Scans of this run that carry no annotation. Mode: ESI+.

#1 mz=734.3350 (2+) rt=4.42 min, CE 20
**other peaks** 1235.8517	737.3298	686.3832	646.2788	636.3073	605.3105	586.2258	475.2835	399.2723	363.1631	294.1075	285.1141	235.0436	202.1121	186.0769	135.0603	129.1020	126.0552	85.0289	75.0433	69.0329	61.0297
**main peaks** 819.4481	734.3351	654.3107	646.6102	573.2838	572.7834	527.5830	473.5336	434.7159	363.1958	150.1050	145.0986	127.0404	57.0322

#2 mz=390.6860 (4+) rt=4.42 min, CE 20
**other peaks** 1233.5372	823.0941	610.4991	431.9518	256.9862	175.8338	59.6781	57.5817
**main peaks** 648.3354	513.7794	394.1592	371.9245	366.2118	290.1446	283.2604	272.0620	259.9652	224.0732	218.0684	214.1426	130.0657	127.0881	123.0435	116.0723	113.0456	110.0822	108.0620	76.0461	56.0215	53.0025

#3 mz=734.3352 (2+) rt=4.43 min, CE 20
**other peaks** 1137.4419	737.8082	736.8219	674.8065	646.6140	614.2845	601.7709	583.4929	579.2592	491.2559	487.2615	473.2455	401.2283	338.6647	303.1651	292.1040	270.1778	246.1473	242.1106	221.0958	179.0346	162.7343	159.0800	131.0826	129.1003	71.0489	61.0284
**main peaks** 806.8564	736.3316	734.3329	679.8835	572.2809	410.2282	145.0967	145.0481	101.0764

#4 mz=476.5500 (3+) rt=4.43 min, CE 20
**main peaks** 688.3394	680.7939	583.7577	572.2588	562.8008	562.2985	538.6140	532.4897	532.2581	523.5695	483.7042	476.5517	470.5449	467.2064	460.1472	444.5306	391.7230	280.1760	250.0822	247.1233	218.0457	213.0518	201.0236	193.1033	189.0867	184.0713	182.0818	168.0645	134.0706	130.0873	129.1007	124.0923	110.0693	70.0667	53.0447	45.0343

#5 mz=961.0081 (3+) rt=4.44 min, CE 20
**other peaks** 1177.4701	1150.9043	973.3171	863.9695	821.2911	816.7745	772.8589	691.2453	646.2731	638.8990	371.0260	315.1663	289.0901	275.1082	275.0966	262.0395	215.0556	187.0744	170.0811	127.0511	115.0394	109.0301	106.0664	60.0442
**main peaks** 657.2375	367.1429	366.1399	293.1084	292.0997	274.0895	256.0803	232.0803	205.0892	204.0862	186.0718	138.0559

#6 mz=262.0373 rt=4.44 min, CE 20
**other peaks** 203.0001	165.0533	147.0422	137.0782	123.0449	119.0488	106.0646	91.0532	86.0310	85.0277	61.0839	60.0804
**main peaks** 216.0317	136.0749

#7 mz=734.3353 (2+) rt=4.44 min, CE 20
**other peaks** 801.3746	785.3389	781.7808	736.8305	732.8073	656.1288	653.8074	648.9542	639.2769	546.5671	545.5788	456.2083	455.0996	448.2168	443.1465	431.1357	366.1359	332.1424	284.0802	253.0933	212.1021	203.1510	203.1032	185.0932	168.0642	166.0840	165.0579	154.1023	145.0969	137.0695	129.1038	109.0299	57.0343	49.6875
**main peaks** 736.3317	734.3345

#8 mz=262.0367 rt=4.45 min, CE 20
**other peaks** 262.0353	218.0272	217.0330	203.0024	165.0542	147.0434	123.0443	119.0485	107.0482	91.0529	85.0283	84.0796	43.0178
**main peaks** 216.0315	136.0751

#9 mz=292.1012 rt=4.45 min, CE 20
**main peaks** 274.1166	258.1335	249.1383	246.1253	238.0900	230.1367	197.0408	188.1278	187.1066	181.0982	171.0299	146.0594	138.0945	130.0465	129.1001	127.0939	122.0339	122.0263	111.0076	110.0961	110.0711	104.0706	87.0643	87.0456	86.0595	84.0814	76.0229	73.0289	60.0456	57.0521	56.0497	49.6649	45.0342	44.0140	43.0546	42.0386

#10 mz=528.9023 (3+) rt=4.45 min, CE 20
**main peaks** 785.8322	735.8317	714.3240	678.8185	615.2696	570.7947	526.9185	523.8987	517.8869	503.8803	413.6703	323.1349	317.6270	289.2136	270.0668	250.0794	239.0773	218.1000	207.1081	203.0819	193.9906	173.0623	171.0769	167.0933	146.0522	130.0465	129.1002	110.0695	89.0580	87.0527	85.1016	70.0297	68.0477	58.0705	46.0290	45.0333

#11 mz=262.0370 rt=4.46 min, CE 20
**other peaks** 217.0353	203.0002	165.0542	147.0438	137.0783	122.0269	119.0485	109.0650	108.0537	91.0534	85.0287	84.0793	65.0387	60.0812	55.0543	44.0497	44.0221	43.0181
**main peaks** 216.0319	136.0751

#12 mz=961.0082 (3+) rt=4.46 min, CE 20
**other peaks** 1112.8900	967.3622	863.6415	817.7996	812.7916	804.8797	658.2412	529.2010	513.2014	442.0923	367.1398	312.1100	293.1069	275.0986	274.1129	256.0775	197.0452	196.0603	187.0769	186.0749	179.0339	168.0666	167.0351	151.0387	150.0549	144.0646	138.0538	126.0549	121.0297	111.0624	103.0372
**main peaks** 657.2348	366.1380	292.1022	274.0914	204.0858

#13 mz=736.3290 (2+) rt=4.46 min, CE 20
**main peaks** 814.3839	774.2274	737.8375	736.3348	734.3282	720.1830	686.8063	674.2839	651.6346	641.3373	632.7725	525.0631	506.7168	494.7283	414.2561	375.1730	366.6753	366.1369	365.1881	353.2008	327.1707	316.1019	274.0880	267.1430	262.0351	216.0631	204.0864	186.0724	173.0601	171.0785	168.0668	163.0571	147.0719	138.0561	127.0385	45.0343

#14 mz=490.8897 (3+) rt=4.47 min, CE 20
**main peaks** 642.2811	641.7852	614.7856	614.2842	607.6168	548.7555	520.2491	485.7158	446.5433	443.2249	441.8804	410.7346	410.2319	395.7181	395.1935	371.1837	367.1579	353.1669	246.0889	244.0911	228.1367	204.0802	185.1081	173.0564	168.0483	145.0950	145.0602	145.0482	132.0644	129.1032	128.0444	82.0653	70.0643	61.0266	57.0336	43.0178

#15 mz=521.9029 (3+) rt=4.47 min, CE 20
**main peaks** 703.3243	683.3132	539.7614	539.2716	514.7554	513.2626	499.5639	479.7544	468.2163	458.7501	458.2426	413.8650	411.5188	411.2132	407.6893	278.1204	262.0357	256.0897	222.0778	217.0358	216.0324	186.0933	182.0820	165.0531	156.0750	145.0621	139.0590	137.0682	136.0751	84.0810	73.0247	72.0818	70.0647	69.0328	61.0293	45.0345

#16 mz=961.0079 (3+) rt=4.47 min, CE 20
**other peaks** 1184.4325	1096.4188	864.6525	814.7776	801.3111	658.2352	587.2300	421.7164	420.1239	367.1444	360.1407	275.0969	262.1798	232.0829	226.0708	222.0777	205.0891	198.0745	197.0437	178.0473	172.0630	167.0329	163.0609	151.0403	139.0552	123.0452	121.0274	60.0451
**main peaks** 657.2355	366.1378	292.1032	274.0915	215.0530	204.0858	168.0658	138.0528

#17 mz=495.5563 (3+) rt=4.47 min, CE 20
**main peaks** 916.4161	749.8389	715.2824	666.7939	666.2946	665.7982	606.7299	605.9563	581.3110	561.2438	543.9196	543.5861	507.7186	498.1744	492.6920	491.2404	477.2235	428.6334	399.6990	335.1550	277.1145	231.0612	216.0490	189.0862	186.1256	155.0811	148.0763	147.1120	142.0489	137.0592	129.1017	127.0858	84.0806	71.0691	70.0648	68.0504

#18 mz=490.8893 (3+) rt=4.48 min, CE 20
**main peaks** 670.7839	614.7846	614.2835	601.7920	573.7831	548.7605	535.2415	527.2103	514.9769	495.2733	410.7317	371.1763	353.1700	269.1065	223.1434	197.0452	189.0867	186.1224	173.0561	162.1262	157.0718	156.0768	153.1045	145.0966	143.0800	134.0707	132.0647	130.0497	110.0924	110.0246	101.0744	91.0378	84.0811	57.0333	44.0496	43.0546

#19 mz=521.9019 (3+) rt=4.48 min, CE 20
**other peaks** 620.7940	620.2975	602.7849	562.3058	551.7596	521.9045	491.7574	470.2489	458.7466	414.1984	335.6769	305.8327	289.6472	230.1116	223.1057	163.0771	132.0431	128.0427	87.0442	85.0324	82.0628	57.0214	45.0333
**main peaks** 539.2744	458.2480	262.0382	216.0376	182.0794	171.0749	167.0815	151.0499	147.0430	136.0749	70.0653	61.0285	53.0381

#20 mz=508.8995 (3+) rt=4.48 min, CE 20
**other peaks** 876.4758	682.8080	601.2902	590.5109	553.9149	511.2425	511.1134	501.7526	435.7200	429.7429	397.6062	309.1544	262.0347	202.1220	145.0472	143.1192	133.0751	127.0914	125.0692	99.0433	81.0364	70.0639	69.0331	57.0334	43.0269	41.0398
**main peaks** 600.7955	520.2681	519.7695	438.7445	116.0694	85.0279	73.0259	61.0284	45.0333	43.0178

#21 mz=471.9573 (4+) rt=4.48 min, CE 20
**other peaks** 537.7720	527.3016	492.5446	373.1202	326.1230	218.0839	209.1006	182.0807	172.1082	167.0956	164.1308	130.0483	70.0642	43.0168
**main peaks** 570.2953	560.7870	555.7733	510.6985	504.5646	449.9375	432.5393	378.6781	278.1249	256.0927	217.0819	192.0783	189.0862	157.0755	156.0746	136.0869	131.5092	129.1022	112.0856	110.0696	68.0493	61.0286

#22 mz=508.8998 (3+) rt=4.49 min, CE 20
**other peaks** 1218.1030	876.4861	682.3197	601.7858	582.7859	552.2993	520.2740	493.8688	381.7099	185.0930	183.6080	168.0842	145.0486	138.0574	131.0806	86.0963	82.0666	71.0689	57.0343
**main peaks** 646.3007	601.2955	600.7922	519.7675	493.2516	492.7490	439.2395	438.7447	163.0597	145.0965	139.0856	127.0390	116.0701	97.0270	85.0285	61.0283	43.0178

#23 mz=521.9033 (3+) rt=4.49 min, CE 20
**other peaks** 850.4347	512.2629	502.2581	458.6620	390.0243	305.8338	126.0532	71.0148
**main peaks** 915.4785	858.1957	620.8033	620.2981	550.2695	540.2758	539.2728	530.2648	458.7480	458.2493	414.8737	297.1529	262.0381	216.0332	198.0863	182.0831	167.0813	145.0976	143.0815	136.0753	127.0404	111.0424	84.0811	73.0284	70.0647	69.0346	61.0275	60.0442

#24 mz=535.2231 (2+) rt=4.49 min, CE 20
**other peaks** 412.1750	145.0985	112.0866	56.0498
**main peaks** 859.8538	745.3417	701.8109	658.9539	547.5803	545.9025	535.2180	529.2305	516.8573	512.2238	494.9863	460.5249	454.6961	454.1974	441.1890	438.1810	410.6863	374.1685	373.1688	312.1407	275.9976	253.1236	217.0811	217.0153	171.0771	167.0671	115.0515	91.0376	85.0287	61.0286	43.0538	41.0381

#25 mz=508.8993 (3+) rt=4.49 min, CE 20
**other peaks** 681.8223	462.7352	185.0909	99.0436	82.0654	81.0329
**main peaks** 682.8182	682.3163	601.2952	600.7921	591.7905	540.7739	528.9666	520.2705	519.7664	501.7564	477.7465	460.2451	439.2459	438.7420	167.0822	146.1013	145.0970	145.0482	143.1177	127.0377	116.0701	100.0730	87.0441	85.0280	70.0655	69.0340	61.0277	57.0325	45.0340	43.0175

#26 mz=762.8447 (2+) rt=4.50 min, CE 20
**other peaks** 764.3466	760.6647	746.8394	681.8134	653.2855	629.2817	621.6063	602.2830	601.2914	600.7968	592.2805	498.2446	473.2788	455.2551	442.1039	438.7539	396.9518	343.0600	274.0888	270.1438	211.0599	204.0876	202.1174	197.0439	186.0745	178.0835	172.0568	168.0646	155.0363	143.1189	138.0544	116.0715	106.0662	97.0269	70.0684
**main peaks** 762.8465

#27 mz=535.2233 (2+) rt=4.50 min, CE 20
**other peaks** 724.2716	630.2747	507.7338	505.2328	494.9765	489.6962	480.4708	463.8796	454.2386	421.1550	373.6882	314.0956	295.1422	267.0961	266.1602	238.1174	187.1096	172.0607	170.0822	145.0488	85.0292	71.0488	69.0440	58.0727	44.0495
**main peaks** 745.3311	535.2208	454.1926	373.6707	373.1681	171.0741	145.0960	127.0382	102.0543	61.0280	53.0383

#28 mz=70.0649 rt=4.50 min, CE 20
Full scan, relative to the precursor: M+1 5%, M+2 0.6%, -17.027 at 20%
**main peaks** 70.0651

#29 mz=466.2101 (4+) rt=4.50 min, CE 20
**other peaks** 634.2792	578.9407	559.9268	554.2437	531.2476	530.9130	530.5799	530.2455	503.2438	502.2379	492.9016	487.5566	458.2506	446.2151	436.2179	425.1935	389.6858	381.6845	375.6168	372.9236	351.6696	269.6201	206.1161	203.0808	196.1220	187.0694	184.1094	141.0658	137.0331	127.0392	70.0657	68.0490	61.0471
**main peaks** 578.2672	398.1905	60.0440

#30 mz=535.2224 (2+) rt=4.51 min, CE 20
**other peaks** 752.6258	746.3326	659.6364	579.2448	527.2371	454.1937	445.1807	436.1723	350.1891	315.6385	300.1185	243.1043	237.0869	178.0623	172.0793	167.0807	143.0817	139.0865	116.0698	71.0487	44.0517
**main peaks** 745.3351	630.2672	535.2178	454.6974	373.6724	373.1746	171.0763	163.0608	145.0965	145.0502	136.0765	110.0710	85.0280	70.0656	61.0276

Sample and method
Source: Homo sapiens
MS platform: Bruker TIMS tof MS
Extract: FASP residue (concentrate)
Material: urine
Sample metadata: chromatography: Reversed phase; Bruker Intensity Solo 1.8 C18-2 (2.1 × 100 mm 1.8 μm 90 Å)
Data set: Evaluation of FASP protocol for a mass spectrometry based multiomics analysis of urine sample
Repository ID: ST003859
